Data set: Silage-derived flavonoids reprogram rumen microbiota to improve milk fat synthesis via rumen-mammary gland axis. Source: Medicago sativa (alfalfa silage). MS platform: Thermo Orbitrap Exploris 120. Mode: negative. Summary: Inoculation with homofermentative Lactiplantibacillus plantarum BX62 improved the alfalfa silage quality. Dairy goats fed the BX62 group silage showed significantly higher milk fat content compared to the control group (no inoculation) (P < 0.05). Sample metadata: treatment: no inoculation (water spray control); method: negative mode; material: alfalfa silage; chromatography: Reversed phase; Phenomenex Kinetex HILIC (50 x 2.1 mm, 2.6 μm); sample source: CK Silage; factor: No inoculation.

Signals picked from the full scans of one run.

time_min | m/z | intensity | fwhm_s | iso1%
2.91 | 405.1746 | 1.1e6 | 3 | -
2.91 | 540.1957 | 1.0e6 | 3 | -
2.91 | 349.0213 | 9.7e5 | 5 | -
2.91 | 431.1565 | 9.1e5 | 10 | -
2.92 | 417.1170 | 1.9e6 | 3 | -
2.92 | 358.1966 | 9.6e5 | 7 | -
2.92 | 723.2257 | 9.6e5 | 3 | -
2.92 | 561.1800 | 9.6e5 | 4 | -
2.92 | 585.1954 | 7.1e6 | 3 | 34
2.92 | 492.1971 | 1.9e6 | 3 | -
2.92 | 359.1232 | 1.7e6 | 3 | -
2.92 | 191.0342 | 1.4e6 | 4 | -
2.92 | 555.1841 | 1.2e6 | 3 | 58
2.92 | 704.1742 | 1.2e6 | 4 | 72
2.92 | 302.1230 | 1.1e6 | 4 | -
2.92 | 621.1763 | 1.1e6 | 3 | -
2.92 | 554.1755 | 1.1e6 | 9 | -
2.92 | 287.0912 | 1.1e6 | 2 | -
2.92 | 267.0861 | 9.2e5 | 3 | -
2.93 | 695.2542 | 6.8e6 | 4 | 43
2.93 | 233.1384 | 5.5e6 | 4 | 13
2.93 | 567.1337 | 4.2e6 | 3 | 31
2.93 | 244.1179 | 2.5e6 | 5 | -
2.93 | 213.1121 | 2.4e6 | 3 | -
2.93 | 527.1288 | 1.5e6 | 5 | -
2.93 | 452.1177 | 1.2e6 | 3 | -
2.93 | 341.1013 | 1.1e6 | 3 | -
2.93 | 763.2056 | 9.5e5 | 5 | -
2.93 | 510.1862 | 9.2e5 | 4 | -
2.93 | 497.1800 | 9.1e5 | 2 | -
2.94 | 313.1067 | 6.0e6 | 3 | -
2.94 | 527.1536 | 5.5e6 | 3 | 33
2.94 | 343.1169 | 5.4e6 | 3 | 19
2.94 | 425.0991 | 5.2e6 | 4 | 21
2.94 | 679.2122 | 4.1e6 | 3 | 37
2.94 | 669.1990 | 2.4e6 | 5 | -
2.94 | 241.1070 | 2.3e6 | 4 | -
2.94 | 688.1623 | 1.8e6 | 3 | 63
2.94 | 479.1538 | 1.2e6 | 4 | -
2.94 | 494.1056 | 1.2e6 | 3 | -
